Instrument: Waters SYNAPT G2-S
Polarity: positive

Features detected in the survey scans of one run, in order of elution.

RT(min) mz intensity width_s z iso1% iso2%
12.61 808.739 2.8e2 111 - - -
12.61 304.301 2.8e2 39 - - -
12.61 152.022 2.8e2 64 - - -
12.61 587.248 2.7e2 31 - - -
12.61 573.220 2.0e2 28 - - -
12.69 382.318 5.5e2 36 - - -
12.69 280.096 4.4e2 68 - - -
12.69 259.114 3.8e2 15 - - -
12.69 208.144 3.4e2 28 - - -
12.69 343.172 3.2e2 136 - - -
12.69 656.798 2.4e2 28 - - -
12.69 216.926 2.0e2 24 - - -
12.69 345.186 1.9e2 24 - - -
12.69 219.111 1.9e2 35 - - -
12.69 208.134 1.4e2 39 - - -
12.74 333.095 1.4e3 167 - - -
12.74 150.103 9.0e2 248 - - -
12.74 152.119 8.0e2 108 - - -
12.74 243.121 7.1e2 40 - - -
12.74 139.099 6.0e2 52 - - -
12.74 167.118 4.2e2 131 - - -
12.74 611.191 3.8e2 44 - - -
12.74 286.952 3.7e2 43 - - -
12.74 114.092 3.4e2 39 - - -
12.74 133.077 3.3e2 134 - - -
12.74 414.216 3.0e2 51 - - -
12.74 415.151 2.6e2 20 - - -
12.74 221.164 2.6e2 49 - - -
12.74 284.331 2.0e2 31 - - -
12.74 231.138 1.8e2 23 - - -
12.74 171.063 1.8e2 43 - - -
12.80 218.129 2.7e2 33 - - -
12.80 488.271 2.4e2 31 - - -
12.80 548.822 2.4e2 20 - - -
12.80 145.106 2.3e2 39 - - -
12.88 130.066 5.3e2 39 - - -
12.88 240.004 4.3e2 16 - - -
12.88 181.107 3.4e2 41 - - -
12.88 639.263 3.3e2 24 - - -
12.88 179.155 2.1e2 31 - - -
12.94 138.103 1.3e3 210 - - -
12.94 483.179 7.6e2 28 - - -
12.94 467.202 5.8e2 24 - - -
12.94 354.284 5.2e2 80 - - -
12.94 505.166 3.8e2 83 - - -
12.94 259.154 3.5e2 39 - - -
12.94 301.141 3.2e2 118 - - -
12.94 383.319 2.5e2 24 - - -
12.94 181.135 2.4e2 56 - - -
13.02 381.110 5.8e2 111 - - -
13.02 467.207 5.7e2 20 - - -
13.02 335.121 4.9e2 39 - - -
13.02 192.113 4.2e2 67 - - -
13.02 385.292 2.4e2 33 - - -
13.02 178.159 2.2e2 24 - - -
13.02 207.114 2.1e2 36 - - -
13.07 111.092 1.1e3 218 - - -
13.07 178.135 5.3e2 48 - - -
13.07 174.083 4.7e2 56 - - -
13.07 147.092 4.5e2 59 - - -
13.15 166.098 1.1e3 92 - - -
13.15 162.103 9.7e2 92 - - -
13.15 107.061 9.2e2 23 - - -
13.15 177.114 6.8e2 61 - - -
13.15 136.087 6.3e2 44 - - -
13.15 151.098 4.9e2 48 - - -
13.15 227.126 4.8e2 43 - - -
13.15 168.114 4.6e2 44 - - -
13.15 149.108 4.4e2 56 - - -
13.15 154.098 3.7e2 61 - - -
13.15 220.108 3.4e2 28 - - -
13.15 274.098 2.7e2 20 - - -
13.15 489.194 2.5e2 24 - - -
13.21 139.915 1.2e3 33 - - -
13.21 377.120 1.1e3 223 - - -
13.21 301.162 6.7e2 48 - - -
13.21 130.160 4.1e2 28 - - -
13.21 631.110 3.5e2 25 - - -
13.27 766.757 1.8e3 12 1 34 -
13.27 213.112 1.5e3 33 - - -
13.27 122.097 1.3e3 243 - - -
13.27 110.072 1.2e3 68 - - -
13.27 109.077 1.0e3 139 - - -
13.27 290.074 9.3e2 152 - - -
13.27 100.113 9.1e2 15 - - -
13.27 178.122 8.1e2 16 - - -
13.27 479.850 7.9e2 12 - - -
13.27 123.942 7.4e2 16 - - -
13.27 395.887 6.9e2 16 - - -
13.27 751.793 6.2e2 20 - - -
13.27 207.125 5.4e2 20 - - -
13.27 714.740 5.3e2 44 - - -
13.27 735.822 5.1e2 25 - - -
13.27 683.812 4.9e2 20 - - -
13.27 496.809 4.7e2 12 - - -
13.27 532.848 4.2e2 25 - - -
13.27 449.202 4.0e2 64 - - -
13.27 118.066 3.8e2 44 - - -
13.27 337.233 3.8e2 48 - - -
13.35 163.098 1.9e3 12 - - -
13.35 158.097 1.7e3 12 - - -
13.35 189.114 1.1e3 20 - - -
13.35 234.892 1.1e3 23 - - -
13.35 250.869 1.0e3 25 - - -
13.35 216.126 8.8e2 15 - - -
13.35 216.923 8.3e2 23 - - -
13.35 179.066 7.6e2 17 - - -
13.35 206.886 7.5e2 36 - - -
13.35 134.072 7.0e2 23 - - -
13.35 231.123 6.1e2 20 - - -
13.35 386.841 6.1e2 15 - - -
13.35 290.847 5.6e2 28 - - -
13.35 454.831 5.2e2 15 - - -
13.35 193.132 4.8e2 40 - - -
13.35 190.109 4.3e2 99 - - -
13.35 192.125 3.5e2 20 - - -
13.41 120.081 1.5e3 17 - - -
13.49 144.992 1.8e3 52 - - -
13.49 154.967 1.3e3 13 - - -
13.49 133.064 1.2e3 25 - - -
13.49 113.941 1.1e3 16 - - -
13.49 105.963 4.7e2 28 - - -
13.54 135.927 1.9e3 20 - - -
13.54 242.889 9.7e2 24 - - -
13.54 290.856 5.9e2 43 - - -
13.68 201.888 1.7e3 44 - - -
13.68 111.969 1.4e3 36 - - -
13.68 279.864 1.3e3 36 - - -
13.68 197.911 6.7e2 55 - - -
13.68 139.964 6.5e2 23 - - -
13.68 149.955 4.9e2 43 - - -
13.68 127.980 4.5e2 47 - - -
13.68 132.955 4.3e2 20 - - -
13.68 112.979 4.3e2 43 - - -
13.68 104.958 4.2e2 23 - - -
13.68 173.870 4.0e2 31 - - -
13.68 193.932 4.0e2 36 - - -
13.68 238.884 3.2e2 23 - - -
13.68 109.960 2.4e2 31 - - -
13.68 135.945 2.3e2 47 - - -
13.68 151.945 2.0e2 28 - - -
13.68 331.843 1.8e2 43 - - -
13.74 247.892 1.7e3 47 - - -
13.74 275.888 1.6e3 47 - - -
13.74 258.886 1.0e3 24 - - -
13.74 246.863 8.7e2 28 - - -
13.74 186.957 7.0e2 31 - - -
13.74 325.870 6.0e2 20 - - -
13.74 192.921 4.5e2 55 - - -
13.74 124.977 4.5e2 39 - - -
13.74 396.793 4.1e2 35 - - -
13.74 174.878 3.6e2 36 - - -
13.74 155.963 3.6e2 47 - - -
13.74 127.458 3.5e2 24 - - -
13.74 295.839 3.4e2 23 - - -
13.74 226.896 3.3e2 39 - - -
13.74 210.406 3.2e2 20 - - -
13.74 154.990 2.8e2 20 - - -
13.74 323.832 2.8e2 51 - - -
13.74 260.889 2.8e2 20 - - -
13.74 297.875 2.5e2 28 - - -
13.74 131.975 2.3e2 20 - - -
13.74 114.936 2.1e2 23 - - -
13.74 217.893 2.1e2 39 - - -
13.74 305.864 2.1e2 23 - - -
13.74 205.417 2.1e2 20 - - -
13.74 327.865 1.4e2 31 - - -
13.81 101.940 1.6e3 35 - - -
13.81 218.867 1.4e3 28 - - -
13.81 303.883 1.4e3 31 1 19 -
13.81 124.956 1.4e3 47 - - -
13.81 135.993 1.3e3 28 - - -
13.81 276.884 1.3e3 36 - - -
13.81 145.930 1.2e3 47 - - -
13.81 234.862 1.2e3 28 - - -
13.81 392.815 1.0e3 24 - - -
13.81 172.862 9.5e2 28 - - -
13.81 217.860 7.9e2 28 - - -
13.81 188.938 6.8e2 31 - - -
13.81 100.933 6.2e2 47 - - -
13.81 187.405 5.7e2 20 - - -
13.81 196.410 5.7e2 23 - - -
13.81 219.934 5.5e2 35 - - -
13.81 192.925 5.5e2 55 - - -
13.81 192.939 5.3e2 24 - - -
13.81 414.269 5.0e2 61 - - -
13.81 280.866 4.9e2 20 - - -
13.81 122.968 3.5e2 24 - - -
13.81 408.854 3.3e2 24 - - -
13.81 185.895 3.3e2 47 - - -
13.81 165.923 3.1e2 39 - - -
13.81 231.892 2.9e2 31 - - -
13.81 169.914 2.7e2 28 - - -
13.81 162.939 2.2e2 24 - - -
13.87 307.860 1.6e3 51 1 28 -
13.87 411.756 1.3e3 24 - - -
13.87 453.784 6.9e2 28 - - -
13.87 160.964 6.2e2 31 - - -
13.87 136.463 6.1e2 28 - - -
13.87 131.963 5.5e2 43 - - -
13.87 385.839 5.0e2 44 - - -
13.87 115.940 4.7e2 28 - - -
13.87 221.912 4.5e2 39 - - -
13.87 210.410 4.5e2 28 - - -
13.87 216.934 4.2e2 31 - - -
13.87 142.931 3.8e2 28 - - -
13.87 180.426 3.1e2 16 - - -
13.87 140.971 3.0e2 40 - - -
13.87 402.806 2.7e2 52 - - -
13.87 312.846 2.4e2 28 - - -
13.87 409.761 2.3e2 31 - - -
13.87 226.965 2.2e2 40 - - -
13.87 203.903 2.2e2 16 - - -
13.87 205.913 2.1e2 36 - - -
13.95 219.899 7.5e2 47 - - -
13.95 367.828 6.9e2 36 1 34 -
13.95 177.902 6.3e2 59 - - -
13.95 260.862 5.8e2 28 - - -
13.95 191.931 5.6e2 63 - - -
13.95 322.889 5.5e2 39 - - -
13.95 177.968 5.4e2 36 - - -
13.95 238.936 4.1e2 35 - - -
13.95 287.915 3.9e2 24 - - -
13.95 233.878 3.8e2 24 - - -
13.95 178.910 3.3e2 36 - - -
13.95 130.009 2.9e2 44 - - -
13.95 183.959 2.8e2 44 - - -
13.95 159.968 2.8e2 20 - - -
13.95 190.872 2.7e2 28 - - -
13.95 227.938 2.5e2 55 - - -
13.95 201.927 2.1e2 28 - - -
13.95 280.096 2.1e2 75 - - -
13.95 129.957 2.1e2 31 - - -
13.95 264.347 1.6e2 24 - - -
14.01 222.960 7.7e2 55 - - -
14.01 185.928 3.7e2 31 - - -
14.01 348.885 3.1e2 55 - - -
14.01 110.961 2.9e2 70 - - -
14.01 289.914 2.9e2 24 - - -
14.01 288.918 2.5e2 36 - - -
14.01 317.853 2.5e2 20 - - -
14.08 213.923 1.3e3 62 - - -
14.08 193.947 3.0e2 32 - - -
14.08 445.804 2.9e2 52 - - -
14.08 248.896 2.3e2 36 - - -
14.08 309.862 1.9e2 24 - - -
14.14 270.912 7.0e2 24 - - -
14.14 133.912 5.5e2 59 - - -
14.14 251.900 4.4e2 36 - - -
14.14 173.931 3.4e2 67 - - -
14.14 102.014 3.4e2 42 - - -
14.14 168.924 3.1e2 28 - - -
14.14 408.849 3.0e2 32 - - -
14.14 211.930 2.7e2 24 - - -
14.14 183.923 2.6e2 36 - - -
14.14 471.788 1.7e2 47 - - -
14.14 248.905 1.7e2 47 - - -
14.20 210.928 3.1e2 32 - - -
14.20 280.869 3.1e2 20 - - -
14.20 251.909 2.9e2 47 - - -
14.20 220.928 2.8e2 51 - - -
14.20 241.885 2.6e2 34 - - -
14.20 113.954 1.9e2 47 - - -
14.20 131.970 1.8e2 34 - - -
14.20 257.877 1.7e2 59 - - -
14.20 189.947 1.3e2 47 - - -
14.27 309.177 2.4e2 47 - - -
14.27 173.960 1.7e2 55 - - -
14.27 160.958 1.5e2 39 - - -
14.33 250.953 4.6e2 40 - - -
14.33 252.897 2.5e2 28 - - -
14.33 273.896 2.2e2 31 - - -
14.33 365.830 1.7e2 31 - - -
14.33 269.971 1.0e2 31 - - -
14.41 169.907 2.9e2 40 - - -
14.41 325.867 2.7e2 16 - - -
14.41 177.128 2.3e2 20 - - -
14.46 169.936 3.3e2 28 - - -
14.46 179.063 2.3e2 36 - - -
14.54 229.156 2.8e2 31 - - -
14.54 269.878 2.6e2 47 - - -
14.66 232.986 3.4e2 59 - - -
